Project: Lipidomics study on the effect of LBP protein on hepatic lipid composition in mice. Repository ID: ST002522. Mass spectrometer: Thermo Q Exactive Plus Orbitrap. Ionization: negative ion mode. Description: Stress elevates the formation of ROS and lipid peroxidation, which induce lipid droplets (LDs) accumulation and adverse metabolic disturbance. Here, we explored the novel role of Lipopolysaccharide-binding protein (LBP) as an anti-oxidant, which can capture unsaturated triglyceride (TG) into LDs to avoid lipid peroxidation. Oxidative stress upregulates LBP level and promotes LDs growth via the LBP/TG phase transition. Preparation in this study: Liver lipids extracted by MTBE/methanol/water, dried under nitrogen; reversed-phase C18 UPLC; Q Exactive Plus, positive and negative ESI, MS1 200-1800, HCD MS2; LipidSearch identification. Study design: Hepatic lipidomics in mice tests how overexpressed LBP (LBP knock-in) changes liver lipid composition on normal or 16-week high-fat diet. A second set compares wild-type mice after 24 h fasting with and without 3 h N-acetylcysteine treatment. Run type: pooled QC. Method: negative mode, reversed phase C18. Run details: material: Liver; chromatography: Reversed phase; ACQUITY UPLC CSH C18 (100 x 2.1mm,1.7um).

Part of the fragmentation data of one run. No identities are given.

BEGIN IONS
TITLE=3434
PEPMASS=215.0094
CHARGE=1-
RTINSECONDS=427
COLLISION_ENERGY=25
214.9597 8
215.0093 999
215.0479 7
215.0571 6
215.1272 9
END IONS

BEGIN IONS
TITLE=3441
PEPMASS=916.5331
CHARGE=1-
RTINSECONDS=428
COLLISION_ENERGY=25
112.9846 999
301.2029 200
301.2420 200
674.3875 104
END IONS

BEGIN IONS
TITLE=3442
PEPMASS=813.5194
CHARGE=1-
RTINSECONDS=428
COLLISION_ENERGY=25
83.9563 119
108.9795 117
243.8458 125
253.2171 275
255.2333 337
279.2303 222
301.2160 380
473.0852 136
503.2971 143
590.5679 141
673.2019 136
745.5015 430
813.5178 999
END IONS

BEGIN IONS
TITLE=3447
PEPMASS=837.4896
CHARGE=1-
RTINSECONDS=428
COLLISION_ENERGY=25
152.9948 54
171.0058 12
279.2328 999
415.2242 29
489.2622 26
507.2704 48
529.3035 18
769.5031 856
END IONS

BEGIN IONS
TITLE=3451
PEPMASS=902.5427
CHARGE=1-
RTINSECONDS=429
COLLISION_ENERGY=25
106.0986 79
139.9025 72
152.9957 208
255.2325 521
289.3178 81
301.2057 159
301.2410 170
327.2332 167
391.2253 544
409.2376 160
412.7265 79
548.9122 85
719.4680 598
859.5402 159
902.5421 999
END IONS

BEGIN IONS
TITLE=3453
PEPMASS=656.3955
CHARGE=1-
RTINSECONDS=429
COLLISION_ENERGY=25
125.9954 91
132.1742 89
177.1290 141
203.1056 114
221.1179 674
249.9838 87
255.2333 583
301.2148 222
301.2488 90
588.4690 999
656.3969 380
END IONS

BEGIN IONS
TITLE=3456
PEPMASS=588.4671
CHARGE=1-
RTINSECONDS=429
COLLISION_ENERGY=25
147.1127 11
303.2318 6
588.4672 999
END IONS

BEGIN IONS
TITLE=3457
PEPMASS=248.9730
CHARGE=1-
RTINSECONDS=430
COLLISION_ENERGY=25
112.9843 10
248.9730 999
END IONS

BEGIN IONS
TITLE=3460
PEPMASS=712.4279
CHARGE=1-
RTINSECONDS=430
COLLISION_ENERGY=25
111.0806 41
221.2446 18
249.1160 19
253.8249 20
255.2327 999
255.2795 22
408.2533 20
490.9401 20
712.4194 52
END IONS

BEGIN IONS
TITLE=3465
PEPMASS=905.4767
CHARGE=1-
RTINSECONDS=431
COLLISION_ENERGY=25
110.9328 37
152.9946 45
220.9481 36
237.7311 34
268.7545 33
279.2327 766
283.9933 37
301.2104 39
489.2603 41
754.2900 39
769.5039 999
END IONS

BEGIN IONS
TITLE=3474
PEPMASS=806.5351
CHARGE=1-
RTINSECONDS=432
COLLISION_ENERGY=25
75.0955 89
78.9579 113
100.8575 84
152.9949 217
193.1226 109
215.9213 96
255.2328 229
277.7686 121
279.2342 130
281.2264 99
283.2654 620
301.2098 212
301.2426 135
343.2288 469
480.3103 246
719.4577 205
806.5387 999
END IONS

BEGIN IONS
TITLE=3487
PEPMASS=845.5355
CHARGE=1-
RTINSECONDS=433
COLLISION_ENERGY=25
157.0419 115
267.7542 126
303.2343 506
305.2490 298
307.2642 738
311.1188 124
327.2349 328
329.2477 212
331.2644 365
785.5441 249
845.5264 999
END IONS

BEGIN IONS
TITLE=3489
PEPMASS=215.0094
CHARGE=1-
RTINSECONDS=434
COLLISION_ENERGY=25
214.9596 8
215.0093 999
215.0485 6
215.0574 7
215.1275 9
END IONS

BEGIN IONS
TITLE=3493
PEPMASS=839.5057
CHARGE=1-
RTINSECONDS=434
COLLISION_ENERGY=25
168.0430 44
194.0623 28
224.0698 29
260.2472 34
279.2331 917
281.2487 828
283.2424 88
284.2478 57
303.2327 434
304.2364 302
327.2332 186
328.2354 156
553.3160 46
685.3342 35
771.5175 999
789.5269 61
END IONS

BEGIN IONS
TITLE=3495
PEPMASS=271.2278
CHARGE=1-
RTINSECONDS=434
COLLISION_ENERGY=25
225.2207 35
271.2282 999
END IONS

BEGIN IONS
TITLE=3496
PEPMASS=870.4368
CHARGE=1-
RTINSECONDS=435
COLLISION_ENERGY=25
83.0938 84
283.2644 364
301.2265 291
303.2335 100
319.2271 378
561.1958 182
563.2099 99
810.5650 999
END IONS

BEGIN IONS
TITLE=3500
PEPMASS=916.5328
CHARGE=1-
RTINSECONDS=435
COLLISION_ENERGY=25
112.9847 999
229.0345 24
270.1499 12
301.2276 27
327.2347 31
350.4120 16
837.8965 15
END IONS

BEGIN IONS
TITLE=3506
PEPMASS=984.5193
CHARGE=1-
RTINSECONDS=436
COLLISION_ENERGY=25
85.8805 39
112.9847 999
175.8513 38
180.9733 57
230.2198 73
236.9597 40
316.8988 40
337.3313 46
385.4652 40
END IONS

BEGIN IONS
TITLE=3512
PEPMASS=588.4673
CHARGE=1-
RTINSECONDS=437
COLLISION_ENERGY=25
147.1123 10
303.2322 5
588.4669 999
END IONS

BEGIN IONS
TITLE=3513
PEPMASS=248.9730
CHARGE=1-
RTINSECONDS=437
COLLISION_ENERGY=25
112.9842 13
248.9729 999
END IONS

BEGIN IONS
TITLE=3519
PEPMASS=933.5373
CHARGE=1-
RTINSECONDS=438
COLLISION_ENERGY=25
78.9577 215
127.0752 279
155.0708 258
167.1065 365
195.1023 270
211.0977 260
241.0114 999
277.1225 457
283.2639 677
297.0363 318
411.7486 235
581.3087 183
737.3895 252
777.4096 431
793.4072 572
896.7460 217
933.5493 429
END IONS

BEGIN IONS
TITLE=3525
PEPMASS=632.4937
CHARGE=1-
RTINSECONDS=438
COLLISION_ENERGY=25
153.0909 9
158.1197 8
255.2312 7
301.2003 8
301.2357 14
364.2541 25
406.2619 6
632.4935 999
END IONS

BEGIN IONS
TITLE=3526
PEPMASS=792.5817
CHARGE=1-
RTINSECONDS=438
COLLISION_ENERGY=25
88.0638 35
88.0705 12
198.1399 12
198.1588 8
255.2330 12
269.2119 26
301.2137 18
480.3056 5
732.5176 18
792.5823 999
END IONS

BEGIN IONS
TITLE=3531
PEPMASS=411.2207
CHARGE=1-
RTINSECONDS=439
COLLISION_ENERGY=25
96.8920 16
99.9245 46
115.9192 33
116.9276 145
133.0320 14
399.2213 32
411.2209 999
END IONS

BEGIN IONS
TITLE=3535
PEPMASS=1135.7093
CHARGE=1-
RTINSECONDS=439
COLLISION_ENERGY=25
205.1589 51
237.1124 19
301.2188 46
397.1856 30
521.2707 16
541.2637 17
567.3385 31
615.3533 118
657.3627 80
669.3637 20
699.3800 27
718.9543 14
875.5323 343
917.5381 99
929.5472 27
1135.7084 999
END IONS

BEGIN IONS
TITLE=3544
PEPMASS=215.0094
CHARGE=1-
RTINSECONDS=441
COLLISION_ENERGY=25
214.9610 7
214.9701 5
215.0093 999
215.0481 5
215.0587 8
215.1278 11
END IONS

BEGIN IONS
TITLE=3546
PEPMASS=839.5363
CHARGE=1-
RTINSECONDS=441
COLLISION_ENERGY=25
75.0076 118
85.0282 45
113.0234 230
175.0242 78
279.2329 712
281.2488 360
283.2430 82
301.2352 35
303.2325 104
304.2366 54
327.2328 190
328.2365 31
511.2901 81
529.3033 95
577.3000 50
771.5189 340
789.5240 41
839.5318 999
END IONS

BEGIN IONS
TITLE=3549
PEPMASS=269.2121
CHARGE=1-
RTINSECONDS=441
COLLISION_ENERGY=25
225.2219 54
269.2120 999
END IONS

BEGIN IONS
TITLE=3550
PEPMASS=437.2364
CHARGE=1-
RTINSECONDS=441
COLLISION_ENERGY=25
99.9246 57
115.9196 33
116.9274 184
301.2177 74
362.9984 21
437.2365 999
END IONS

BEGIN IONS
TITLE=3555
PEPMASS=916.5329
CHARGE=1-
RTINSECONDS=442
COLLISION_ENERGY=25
110.9287 21
112.9846 999
178.8163 22
229.0460 24
243.0077 24
301.2121 40
321.1641 25
656.3251 30
END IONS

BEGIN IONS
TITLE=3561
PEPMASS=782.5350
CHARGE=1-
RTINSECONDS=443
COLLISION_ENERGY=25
175.7850 159
279.2326 216
281.2466 164
283.2650 630
301.2353 427
303.2342 374
319.2278 688
381.1693 171
470.9838 173
722.5365 244
725.5993 183
782.5266 999
END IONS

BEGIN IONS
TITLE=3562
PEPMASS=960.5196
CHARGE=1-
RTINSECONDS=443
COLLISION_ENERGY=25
112.9846 999
180.9722 95
301.2206 101
471.7025 84
528.9994 79
538.5154 76
END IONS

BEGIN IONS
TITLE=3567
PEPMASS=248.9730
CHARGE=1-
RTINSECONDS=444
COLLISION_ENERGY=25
112.9846 15
248.9729 999
END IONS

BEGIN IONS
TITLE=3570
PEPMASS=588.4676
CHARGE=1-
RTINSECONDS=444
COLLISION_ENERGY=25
90.9907 12
91.0431 13
147.1142 15
301.2196 49
303.2326 46
439.5026 12
588.4673 999
END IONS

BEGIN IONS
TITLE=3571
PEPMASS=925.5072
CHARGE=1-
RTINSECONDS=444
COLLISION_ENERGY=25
78.9580 17
152.9950 50
223.0003 19
241.0116 101
255.2331 100
277.1224 42
297.0374 20
301.2304 38
303.2330 126
327.2330 20
328.2380 23
329.2485 27
391.2268 76
433.2348 16
553.2797 65
571.2844 15
857.5192 999
865.5571 30
END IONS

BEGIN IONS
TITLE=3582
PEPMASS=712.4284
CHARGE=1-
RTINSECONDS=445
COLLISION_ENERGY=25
111.0801 39
144.9055 21
178.2317 18
238.7990 25
249.1847 28
255.2328 999
277.2170 40
278.2192 42
282.8531 18
301.2385 31
456.1858 36
475.0712 23
END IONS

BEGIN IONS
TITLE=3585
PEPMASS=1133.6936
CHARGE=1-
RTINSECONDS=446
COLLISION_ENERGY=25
90.9878 37
92.0490 37
197.2262 37
301.2329 47
340.1675 43
978.9371 58
1133.6940 999
END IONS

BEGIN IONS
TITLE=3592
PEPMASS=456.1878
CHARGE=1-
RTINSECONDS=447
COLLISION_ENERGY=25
110.9332 381
111.0798 387
218.2401 314
301.2184 999
END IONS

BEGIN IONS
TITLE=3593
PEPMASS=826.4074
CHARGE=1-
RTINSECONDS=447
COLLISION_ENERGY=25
99.9248 37
100.9324 79
115.9198 999
158.9746 864
175.0072 36
255.2320 42
277.2172 256
278.2204 233
279.2318 291
280.2365 241
281.2432 96
283.2585 39
301.2116 111
303.2320 98
479.3870 40
600.0720 39
631.3336 35
766.5321 517
END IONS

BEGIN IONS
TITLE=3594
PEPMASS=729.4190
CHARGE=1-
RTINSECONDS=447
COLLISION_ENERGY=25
110.9347 381
301.1968 702
301.2400 999
397.6963 324
636.0750 339
699.6972 408
END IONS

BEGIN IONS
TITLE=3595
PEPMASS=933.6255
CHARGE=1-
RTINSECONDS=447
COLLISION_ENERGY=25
102.9556 12
130.0324 39
146.0814 126
147.0589 26
217.1190 73
259.1115 32
277.1227 999
283.2646 11
301.2269 22
626.5138 30
627.4996 48
686.5181 81
737.3879 15
757.5629 15
887.6188 53
END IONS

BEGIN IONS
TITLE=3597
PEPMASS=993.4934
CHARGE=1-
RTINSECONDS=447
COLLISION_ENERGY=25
152.9943 44
241.0112 107
255.2314 87
297.0379 35
303.2320 115
308.8234 34
350.9708 30
391.2246 87
553.2786 85
586.0485 31
649.1317 33
849.6309 32
857.5199 999
END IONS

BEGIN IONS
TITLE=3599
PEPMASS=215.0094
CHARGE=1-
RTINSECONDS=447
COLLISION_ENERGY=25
214.9598 6
215.0093 999
215.0482 6
215.0577 8
215.1284 9
END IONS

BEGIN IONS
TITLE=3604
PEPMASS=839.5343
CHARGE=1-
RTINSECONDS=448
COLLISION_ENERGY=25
75.0073 76
110.9331 70
113.0232 138
115.1552 53
279.2318 394
281.2466 84
301.2376 106
303.2309 92
303.7785 49
324.1369 52
327.2321 127
529.3041 109
771.5228 128
839.5329 999
END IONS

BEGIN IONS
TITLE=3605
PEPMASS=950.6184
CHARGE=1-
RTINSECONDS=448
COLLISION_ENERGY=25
93.5784 767
126.2094 785
231.5868 999
293.9966 760
END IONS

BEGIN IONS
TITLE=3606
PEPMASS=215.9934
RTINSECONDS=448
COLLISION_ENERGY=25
144.0081 18
215.9929 999
END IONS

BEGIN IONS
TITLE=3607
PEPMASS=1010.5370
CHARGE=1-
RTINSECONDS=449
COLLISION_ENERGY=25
112.9847 999
168.0439 42
180.9729 72
224.9353 37
285.9072 43
301.2073 84
301.2406 52
324.7196 39
386.8779 41
781.2895 39
858.5253 57
916.3466 44
END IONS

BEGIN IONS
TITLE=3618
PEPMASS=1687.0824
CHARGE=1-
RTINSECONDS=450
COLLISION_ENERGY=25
78.9580 52
95.2796 35
95.3910 41
152.9953 63
219.3075 23
223.0016 50
241.0116 215
255.2325 172
256.2376 23
301.2176 64
303.2337 197
304.2374 41
391.2271 99
392.2334 32
553.2796 93
554.2839 37
857.5184 999
858.5220 873
END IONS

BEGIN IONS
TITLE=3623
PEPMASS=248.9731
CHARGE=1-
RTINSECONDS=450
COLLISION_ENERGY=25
248.9112 7
248.9730 999
249.0350 10
249.1498 7
END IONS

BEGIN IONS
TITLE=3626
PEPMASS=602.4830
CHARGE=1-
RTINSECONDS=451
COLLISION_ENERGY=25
96.0815 6
226.8473 12
226.8719 9
301.2253 12
602.4831 999
END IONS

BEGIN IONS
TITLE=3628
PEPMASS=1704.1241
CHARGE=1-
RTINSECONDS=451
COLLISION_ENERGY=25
78.9582 20
82.6258 19
90.5040 28
153.3318 18
158.3660 20
229.0304 34
279.2329 326
283.2432 189
303.2322 75
327.2329 506
428.6586 25
504.3155 104
814.5403 999
874.5532 29
END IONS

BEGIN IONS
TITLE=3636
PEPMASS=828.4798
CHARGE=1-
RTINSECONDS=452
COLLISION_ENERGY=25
87.9580 28
140.0108 61
140.1422 31
152.9958 35
229.1963 72
253.2171 689
255.2305 34
283.2434 365
301.2359 96
303.2304 71
304.2363 92
305.2409 55
327.2327 999
432.2517 45
450.2614 196
760.4923 935
768.5433 104
828.4784 113
END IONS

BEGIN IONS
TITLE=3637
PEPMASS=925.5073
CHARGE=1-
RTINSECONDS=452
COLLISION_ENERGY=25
144.9083 32
152.9949 104
241.0112 95
255.2327 75
277.1233 38
301.2082 71
303.2329 147
391.2256 84
433.2391 35
553.2862 45
857.5193 999
925.5208 46
END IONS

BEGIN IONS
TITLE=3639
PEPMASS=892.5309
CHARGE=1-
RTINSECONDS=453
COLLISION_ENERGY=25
77.9772 21
104.1143 24
112.9846 999
301.2350 61
327.2335 32
485.6646 29
764.5192 31
892.5316 39
END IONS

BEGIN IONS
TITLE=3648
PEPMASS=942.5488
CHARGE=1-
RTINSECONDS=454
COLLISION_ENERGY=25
112.9847 999
120.9803 21
301.2117 70
390.4112 18
500.7961 22
END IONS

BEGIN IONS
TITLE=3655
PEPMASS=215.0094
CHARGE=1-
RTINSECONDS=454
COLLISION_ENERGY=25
214.9599 6
215.0094 999
215.0486 5
215.0581 8
215.1270 8
END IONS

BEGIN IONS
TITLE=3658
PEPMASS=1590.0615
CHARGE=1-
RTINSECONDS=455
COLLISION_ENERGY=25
80.9112 105
118.1373 100
253.2158 647
283.2422 368
301.2131 347
301.2472 138
303.2344 188
327.2333 999
327.6674 118
328.2373 346
353.6534 96
363.8831 112
450.2647 186
760.4923 646
761.4969 640
997.1711 134
END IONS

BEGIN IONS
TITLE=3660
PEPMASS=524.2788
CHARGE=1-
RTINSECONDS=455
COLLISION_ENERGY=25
283.2437 450
299.7392 194
301.2002 419
301.2439 510
327.2328 999
382.3230 142
524.2775 305
END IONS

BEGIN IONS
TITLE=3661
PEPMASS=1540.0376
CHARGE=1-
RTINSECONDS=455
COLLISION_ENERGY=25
98.2679 72
98.2950 76
102.3134 76
105.4505 70
110.9347 74
203.4026 74
227.2503 150
253.2165 461
283.2430 318
301.2246 135
303.2364 108
327.2332 891
450.2630 168
615.9441 99
760.4927 999
END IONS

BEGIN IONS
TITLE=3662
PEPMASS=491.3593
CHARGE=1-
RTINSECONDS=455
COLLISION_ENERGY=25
98.2690 503
100.8436 448
117.3009 475
121.8071 470
168.0499 470
174.3561 443
245.8263 518
301.2366 999
END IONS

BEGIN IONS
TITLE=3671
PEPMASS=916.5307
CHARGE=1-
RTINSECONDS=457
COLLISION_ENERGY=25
112.9845 999
115.3394 29
175.4759 30
301.2177 106
END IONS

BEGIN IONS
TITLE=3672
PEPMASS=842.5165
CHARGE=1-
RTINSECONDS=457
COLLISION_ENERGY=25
112.9846 999
255.2331 140
279.2334 35
301.2324 85
308.6968 19
319.2275 393
480.3118 113
509.3030 22
621.2745 23
782.5359 274
END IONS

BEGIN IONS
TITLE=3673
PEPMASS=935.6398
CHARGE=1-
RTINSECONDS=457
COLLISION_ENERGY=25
130.0330 49
135.0692 15
146.0813 96
147.0591 20
186.1041 13
217.1196 55
259.1125 31
277.0905 14
277.1226 999
301.2282 22
579.5682 14
629.5203 61
688.5357 42
784.0213 14
889.6345 43
END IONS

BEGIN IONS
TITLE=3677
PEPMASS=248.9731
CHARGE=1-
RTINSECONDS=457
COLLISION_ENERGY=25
248.9730 999
249.0348 10
249.1499 6
END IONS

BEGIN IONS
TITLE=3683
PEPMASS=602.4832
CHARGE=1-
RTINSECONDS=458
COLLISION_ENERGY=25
168.0296 13
301.2277 27
355.4047 17
602.4832 999
END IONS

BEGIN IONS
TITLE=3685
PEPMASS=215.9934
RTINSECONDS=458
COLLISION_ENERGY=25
144.0084 21
215.9933 999
END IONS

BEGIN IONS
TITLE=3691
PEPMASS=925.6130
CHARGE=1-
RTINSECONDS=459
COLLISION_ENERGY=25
85.9025 62
146.0807 88
152.9948 222
271.7975 64
277.1228 999
301.2153 76
550.6276 62
800.2516 77
857.5168 733
925.6247 409
END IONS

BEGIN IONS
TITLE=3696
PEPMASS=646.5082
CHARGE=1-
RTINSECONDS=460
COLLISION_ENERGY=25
140.1766 20
168.0373 24
378.2666 28
646.5095 999
END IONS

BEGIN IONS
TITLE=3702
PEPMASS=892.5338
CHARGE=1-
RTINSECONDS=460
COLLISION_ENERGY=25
78.9577 24
96.9684 33
112.9847 567
152.9946 137
255.2326 363
281.2255 76
283.2424 139
301.2212 76
325.2193 47
327.2323 297
391.2250 141
511.3131 27
582.3068 58
660.2861 24
760.4963 82
834.5287 55
892.5347 999
END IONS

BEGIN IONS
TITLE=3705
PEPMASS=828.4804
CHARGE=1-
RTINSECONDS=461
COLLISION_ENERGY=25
152.9943 142
168.0426 82
253.2169 670
255.2314 178
279.2319 98
283.2435 442
301.2269 288
303.2335 171
304.2350 130
305.2385 103
327.2332 999
391.2234 134
450.2638 130
518.2526 130
741.4490 96
760.4932 999
768.5443 231
828.4775 451
END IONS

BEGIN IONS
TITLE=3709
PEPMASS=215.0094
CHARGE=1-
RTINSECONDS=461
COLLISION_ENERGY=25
214.9599 9
215.0092 999
215.1276 11
END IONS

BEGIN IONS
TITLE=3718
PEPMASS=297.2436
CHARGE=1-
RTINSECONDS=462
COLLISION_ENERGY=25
173.8306 31
297.2428 999
END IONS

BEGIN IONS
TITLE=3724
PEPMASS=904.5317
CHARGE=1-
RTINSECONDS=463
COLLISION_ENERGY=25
80.9412 33
112.9847 999
171.1535 36
250.9816 39
301.2309 137
394.0645 45
496.2464 41
END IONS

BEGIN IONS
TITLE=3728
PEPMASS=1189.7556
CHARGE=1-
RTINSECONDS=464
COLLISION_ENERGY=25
82.9687 14
168.7917 18
205.1598 54
231.1771 19
233.1543 357
257.1538 114
301.2081 33
301.2422 18
403.4357 17
475.8107 19
753.4247 19
913.5831 206
955.5935 79
983.5890 19
1171.7463 611
1189.7571 999
END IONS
